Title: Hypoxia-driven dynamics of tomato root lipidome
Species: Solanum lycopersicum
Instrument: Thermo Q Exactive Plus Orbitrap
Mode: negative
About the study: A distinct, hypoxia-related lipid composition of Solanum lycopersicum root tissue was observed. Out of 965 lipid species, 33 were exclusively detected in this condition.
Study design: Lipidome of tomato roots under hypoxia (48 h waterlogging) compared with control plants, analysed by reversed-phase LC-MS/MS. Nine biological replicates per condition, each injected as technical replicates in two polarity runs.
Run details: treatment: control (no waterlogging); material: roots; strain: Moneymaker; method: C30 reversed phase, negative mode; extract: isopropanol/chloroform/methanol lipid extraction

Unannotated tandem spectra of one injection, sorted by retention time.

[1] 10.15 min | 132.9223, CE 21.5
Vs (> 50 %): 115.919
S (15–50 %): 132.922
M (4–15 %): 100.932	116.920

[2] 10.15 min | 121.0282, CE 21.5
Vs (> 50 %): 121.028
M (4–15 %): 70.365
W (≤ 4 %): 50.642	72.169	94.029	97.266

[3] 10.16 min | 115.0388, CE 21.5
Vs (> 50 %): 99.924
S (15–50 %): 68.994	69.976
M (4–15 %): 97.930	115.039

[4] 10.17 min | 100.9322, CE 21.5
Vs (> 50 %): 100.932
W (≤ 4 %): 50.933

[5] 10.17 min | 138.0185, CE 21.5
Vs (> 50 %): 138.019
M (4–15 %): 108.020	111.007
W (≤ 4 %): 96.958

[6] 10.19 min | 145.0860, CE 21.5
Vs (> 50 %): 115.919
S (15–50 %): 100.932
M (4–15 %): 70.897	83.049	99.924	101.059	101.932	116.919	116.927

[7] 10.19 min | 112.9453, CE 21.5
Vs (> 50 %): 68.994

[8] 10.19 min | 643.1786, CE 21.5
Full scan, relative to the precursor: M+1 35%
Vs (> 50 %): 115.919	158.974
S (15–50 %): 70.590	70.594	100.932
M (4–15 %): 50.227	63.650	92.358

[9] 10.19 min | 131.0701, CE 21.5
Vs (> 50 %): 68.963	68.967	113.925
S (15–50 %): 85.064	87.044	99.924	131.070

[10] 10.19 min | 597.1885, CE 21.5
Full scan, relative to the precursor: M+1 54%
Vs (> 50 %): 158.975
S (15–50 %): 112.984	115.919
M (4–15 %): 100.932	183.777	184.218	195.916	361.299	428.898

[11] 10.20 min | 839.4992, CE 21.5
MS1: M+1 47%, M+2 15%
Vs (> 50 %): 839.499
M (4–15 %): 93.281
W (≤ 4 %): 70.545	93.274	727.705

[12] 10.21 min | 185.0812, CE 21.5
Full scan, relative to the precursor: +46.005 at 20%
Vs (> 50 %): 140.899	141.091	156.894	185.081
S (15–50 %): 125.096
M (4–15 %): 123.080	148.041

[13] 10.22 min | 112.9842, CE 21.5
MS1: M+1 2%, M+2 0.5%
Vs (> 50 %): 68.994
M (4–15 %): 112.984

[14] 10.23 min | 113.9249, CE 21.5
Vs (> 50 %): 68.994	69.998	113.925
M (4–15 %): 97.930

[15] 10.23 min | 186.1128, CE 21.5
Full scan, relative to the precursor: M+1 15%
Vs (> 50 %): 125.096	186.113
M (4–15 %): 142.094	142.897	158.892
W (≤ 4 %): 63.930	169.086

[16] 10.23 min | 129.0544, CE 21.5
Vs (> 50 %): 85.028
S (15–50 %): 62.971	99.924	101.023	129.055

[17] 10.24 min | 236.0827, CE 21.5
Vs (> 50 %): 176.024	178.040
S (15–50 %): 54.082	91.930	94.897	103.919	154.822	174.009	190.928	236.084

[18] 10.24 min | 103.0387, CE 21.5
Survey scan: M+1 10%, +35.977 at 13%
Vs (> 50 %): 57.033
S (15–50 %): 59.012	100.924	103.039
M (4–15 %): 99.924

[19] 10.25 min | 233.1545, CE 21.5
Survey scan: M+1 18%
Vs (> 50 %): 233.154
W (≤ 4 %): 53.010	71.051	71.055	83.049	159.065	189.091	195.102	218.830

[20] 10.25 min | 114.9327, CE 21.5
Vs (> 50 %): 99.924	114.933
S (15–50 %): 68.994
M (4–15 %): 97.930
W (≤ 4 %): 68.991

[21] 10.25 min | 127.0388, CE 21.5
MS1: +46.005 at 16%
Vs (> 50 %): 70.394
S (15–50 %): 69.418	70.390	83.049	122.130

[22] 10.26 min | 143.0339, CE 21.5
Vs (> 50 %): 68.955
S (15–50 %): 68.951	113.925
M (4–15 %): 77.889	98.938

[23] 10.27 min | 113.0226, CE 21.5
Vs (> 50 %): 68.994

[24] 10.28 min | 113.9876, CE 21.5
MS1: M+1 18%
Vs (> 50 %): 68.994	69.998
S (15–50 %): 97.930	113.987

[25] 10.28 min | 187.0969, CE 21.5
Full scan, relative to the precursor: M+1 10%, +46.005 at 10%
Vs (> 50 %): 187.097
S (15–50 %): 125.096
M (4–15 %): 142.897	143.898	158.892	159.893
W (≤ 4 %): 59.012	99.924	126.100

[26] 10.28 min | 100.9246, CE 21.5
Vs (> 50 %): 100.925
W (≤ 4 %): 57.033	83.929

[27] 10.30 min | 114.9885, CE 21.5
Vs (> 50 %): 99.924
S (15–50 %): 68.994
M (4–15 %): 97.930

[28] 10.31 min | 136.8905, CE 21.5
Vs (> 50 %): 136.891
S (15–50 %): 70.988	93.033
M (4–15 %): 70.984

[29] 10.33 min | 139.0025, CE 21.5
Vs (> 50 %): 111.008	139.003
S (15–50 %): 60.987	66.897	93.867	110.072

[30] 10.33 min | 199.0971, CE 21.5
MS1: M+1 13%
Vs (> 50 %): 155.107	199.097
S (15–50 %): 53.925	96.925	110.941	156.894	166.890
M (4–15 %): 74.967	152.814

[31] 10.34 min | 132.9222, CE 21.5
Vs (> 50 %): 115.919
S (15–50 %): 132.922
M (4–15 %): 100.932	116.920

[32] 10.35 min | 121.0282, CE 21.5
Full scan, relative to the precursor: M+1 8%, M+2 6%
Vs (> 50 %): 121.028
M (4–15 %): 94.028
W (≤ 4 %): 102.115

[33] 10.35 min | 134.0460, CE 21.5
Vs (> 50 %): 116.919
S (15–50 %): 117.917	134.046
M (4–15 %): 101.932

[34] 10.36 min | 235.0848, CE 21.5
Vs (> 50 %): 90.932	145.016	146.959
S (15–50 %): 77.000	128.984	202.940

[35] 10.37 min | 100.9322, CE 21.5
Vs (> 50 %): 100.932
W (≤ 4 %): 83.929

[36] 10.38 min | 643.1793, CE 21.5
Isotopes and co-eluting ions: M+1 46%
Vs (> 50 %): 158.974
S (15–50 %): 100.932	115.919

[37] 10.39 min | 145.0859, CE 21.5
Vs (> 50 %): 100.932	115.919
M (4–15 %): 99.924	101.932	116.919	116.927

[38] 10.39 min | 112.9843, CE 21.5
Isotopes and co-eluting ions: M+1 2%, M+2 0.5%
Vs (> 50 %): 68.994
M (4–15 %): 69.020	112.984

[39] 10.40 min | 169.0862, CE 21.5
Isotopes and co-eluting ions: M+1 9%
Vs (> 50 %): 125.096
S (15–50 %): 71.001	169.086
M (4–15 %): 58.903	71.049	92.996	123.080	125.059	141.949	156.083

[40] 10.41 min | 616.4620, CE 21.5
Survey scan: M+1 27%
Vs (> 50 %): 616.462
S (15–50 %): 350.237
W (≤ 4 %): 86.901	120.039	145.958	160.158	291.895	310.226

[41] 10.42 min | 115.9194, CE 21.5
Vs (> 50 %): 115.919
M (4–15 %): 99.924

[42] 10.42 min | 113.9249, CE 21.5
Vs (> 50 %): 113.925
S (15–50 %): 68.994	69.998
M (4–15 %): 97.930
W (≤ 4 %): 59.048

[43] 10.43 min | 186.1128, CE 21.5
Vs (> 50 %): 125.096	158.892	186.113
S (15–50 %): 142.897
W (≤ 4 %): 142.094

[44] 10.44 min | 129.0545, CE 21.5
Vs (> 50 %): 84.984	85.028	99.924
S (15–50 %): 85.064	101.023	129.054

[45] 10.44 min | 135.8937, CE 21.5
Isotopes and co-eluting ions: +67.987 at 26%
Vs (> 50 %): 135.894
M (4–15 %): 70.542	70.546
W (≤ 4 %): 56.358	67.396	93.033

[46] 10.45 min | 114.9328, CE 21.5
Vs (> 50 %): 99.924	114.933
M (4–15 %): 68.994	97.930

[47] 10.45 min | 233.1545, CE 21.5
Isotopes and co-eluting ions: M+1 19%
Vs (> 50 %): 233.154
W (≤ 4 %): 83.049	142.011	159.065	188.941	201.939	228.764

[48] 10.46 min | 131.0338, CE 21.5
Vs (> 50 %): 113.925
S (15–50 %): 85.064	87.044	99.924	131.034
M (4–15 %): 69.033	93.087	113.023

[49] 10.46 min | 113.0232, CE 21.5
Vs (> 50 %): 68.994

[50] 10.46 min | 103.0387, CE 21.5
Vs (> 50 %): 68.963
S (15–50 %): 57.033	100.924	103.039
M (4–15 %): 59.049	68.967	99.924

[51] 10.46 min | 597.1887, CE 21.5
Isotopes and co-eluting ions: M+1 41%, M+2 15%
Vs (> 50 %): 158.974
S (15–50 %): 100.932	115.919
M (4–15 %): 112.984

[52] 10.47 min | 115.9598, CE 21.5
Vs (> 50 %): 99.924
M (4–15 %): 70.827	115.960

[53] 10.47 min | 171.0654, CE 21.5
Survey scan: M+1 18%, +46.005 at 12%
Vs (> 50 %): 127.075
S (15–50 %): 171.065
M (4–15 %): 64.979	109.064

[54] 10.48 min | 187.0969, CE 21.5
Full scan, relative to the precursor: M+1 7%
Vs (> 50 %): 187.097
S (15–50 %): 125.096	142.897	143.898	158.892	159.893
W (≤ 4 %): 99.924	115.920	126.099	143.070

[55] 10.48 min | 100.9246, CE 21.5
Vs (> 50 %): 100.925
W (≤ 4 %): 57.033

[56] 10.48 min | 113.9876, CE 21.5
Vs (> 50 %): 68.994	69.998
S (15–50 %): 97.930	113.988

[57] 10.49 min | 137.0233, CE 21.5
Vs (> 50 %): 93.033	137.023
M (4–15 %): 94.084

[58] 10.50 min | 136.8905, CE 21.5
Vs (> 50 %): 136.891
S (15–50 %): 70.593	93.033
W (≤ 4 %): 55.708	70.597	77.608	84.329

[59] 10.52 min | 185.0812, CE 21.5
Vs (> 50 %): 140.899	141.091	156.894	185.081
S (15–50 %): 70.895	70.900	125.096
M (4–15 %): 59.012	123.080	139.889	162.795

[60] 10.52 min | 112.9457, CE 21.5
Vs (> 50 %): 68.994

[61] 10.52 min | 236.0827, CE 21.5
Vs (> 50 %): 103.919	176.024	178.040
S (15–50 %): 91.930	145.930	174.008	178.026	236.083
M (4–15 %): 233.287

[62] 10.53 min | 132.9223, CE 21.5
Vs (> 50 %): 115.919
S (15–50 %): 132.922
M (4–15 %): 100.932	116.920

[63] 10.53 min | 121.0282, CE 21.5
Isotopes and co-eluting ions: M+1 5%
Vs (> 50 %): 121.028
M (4–15 %): 94.028
W (≤ 4 %): 56.904	118.114

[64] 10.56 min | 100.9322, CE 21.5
Vs (> 50 %): 100.932
S (15–50 %): 99.924	100.925
W (≤ 4 %): 100.898	100.963	101.023

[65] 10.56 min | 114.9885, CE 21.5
Vs (> 50 %): 99.924
S (15–50 %): 68.994
M (4–15 %): 97.930

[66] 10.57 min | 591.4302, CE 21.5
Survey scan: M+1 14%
Vs (> 50 %): 257.212
S (15–50 %): 591.430
M (4–15 %): 333.209

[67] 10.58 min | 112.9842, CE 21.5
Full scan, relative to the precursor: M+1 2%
Vs (> 50 %): 68.994
M (4–15 %): 112.984

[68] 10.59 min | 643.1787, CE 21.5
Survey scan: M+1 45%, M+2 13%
Vs (> 50 %): 115.919	158.974
S (15–50 %): 100.932

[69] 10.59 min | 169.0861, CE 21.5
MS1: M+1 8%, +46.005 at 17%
Vs (> 50 %): 125.096
S (15–50 %): 169.086
M (4–15 %): 71.049	125.059

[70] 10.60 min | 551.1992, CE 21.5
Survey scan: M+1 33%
Vs (> 50 %): 112.984
M (4–15 %): 68.994	354.347	432.087	464.562

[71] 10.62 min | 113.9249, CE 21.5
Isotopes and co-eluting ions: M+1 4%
Vs (> 50 %): 68.994	113.925
S (15–50 %): 69.998
M (4–15 %): 97.930

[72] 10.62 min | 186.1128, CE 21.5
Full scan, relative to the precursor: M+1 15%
Vs (> 50 %): 125.096	186.113
M (4–15 %): 142.897	158.892
W (≤ 4 %): 142.095

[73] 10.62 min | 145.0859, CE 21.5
Vs (> 50 %): 100.932	115.919
M (4–15 %): 83.049	99.924	101.932	116.919

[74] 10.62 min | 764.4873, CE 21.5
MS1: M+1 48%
Vs (> 50 %): 277.217	279.233	764.488
M (4–15 %): 84.946	413.211
W (≤ 4 %): 502.257

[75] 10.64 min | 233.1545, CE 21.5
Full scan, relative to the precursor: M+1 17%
Vs (> 50 %): 233.154
W (≤ 4 %): 67.047	83.049	127.038	145.924	159.065	188.943	200.939

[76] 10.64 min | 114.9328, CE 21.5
Vs (> 50 %): 99.924	114.933
S (15–50 %): 68.994
M (4–15 %): 97.930

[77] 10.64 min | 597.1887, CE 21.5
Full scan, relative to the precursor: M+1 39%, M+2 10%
Vs (> 50 %): 158.974
S (15–50 %): 112.984	115.919
M (4–15 %): 100.932

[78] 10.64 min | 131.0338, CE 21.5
Vs (> 50 %): 113.925
S (15–50 %): 85.064	87.044	99.924	131.034

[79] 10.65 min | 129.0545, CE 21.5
Vs (> 50 %): 85.028	99.924	129.055
S (15–50 %): 101.024

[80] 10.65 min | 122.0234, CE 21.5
Vs (> 50 %): 69.299	122.023
S (15–50 %): 69.303	94.028
M (4–15 %): 56.546	80.249	97.267	103.477

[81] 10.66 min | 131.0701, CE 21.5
Vs (> 50 %): 113.925
S (15–50 %): 85.064	87.044	99.924	131.070
M (4–15 %): 112.903

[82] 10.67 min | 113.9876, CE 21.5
Vs (> 50 %): 68.994	69.998
S (15–50 %): 97.930	113.988

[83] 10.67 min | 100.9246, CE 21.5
Vs (> 50 %): 100.925
W (≤ 4 %): 83.929

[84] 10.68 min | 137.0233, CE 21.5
Vs (> 50 %): 93.033	137.023

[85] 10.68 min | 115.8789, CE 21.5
Vs (> 50 %): 99.924
M (4–15 %): 69.981	69.985

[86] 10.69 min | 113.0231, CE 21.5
Vs (> 50 %): 68.994

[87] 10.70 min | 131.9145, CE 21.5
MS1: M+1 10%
Vs (> 50 %): 115.919
M (4–15 %): 70.510	99.924	100.932

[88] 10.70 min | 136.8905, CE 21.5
Vs (> 50 %): 136.891
S (15–50 %): 93.033
W (≤ 4 %): 55.941	66.084	77.908	77.995	90.908

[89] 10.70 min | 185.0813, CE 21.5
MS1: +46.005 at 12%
Vs (> 50 %): 141.091	156.894	185.081
S (15–50 %): 125.096	140.899
M (4–15 %): 94.024	123.080	138.889	141.904	177.206

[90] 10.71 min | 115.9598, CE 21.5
Vs (> 50 %): 99.924
M (4–15 %): 115.960

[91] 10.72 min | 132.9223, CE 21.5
Vs (> 50 %): 115.919
S (15–50 %): 132.922
M (4–15 %): 100.932	116.919
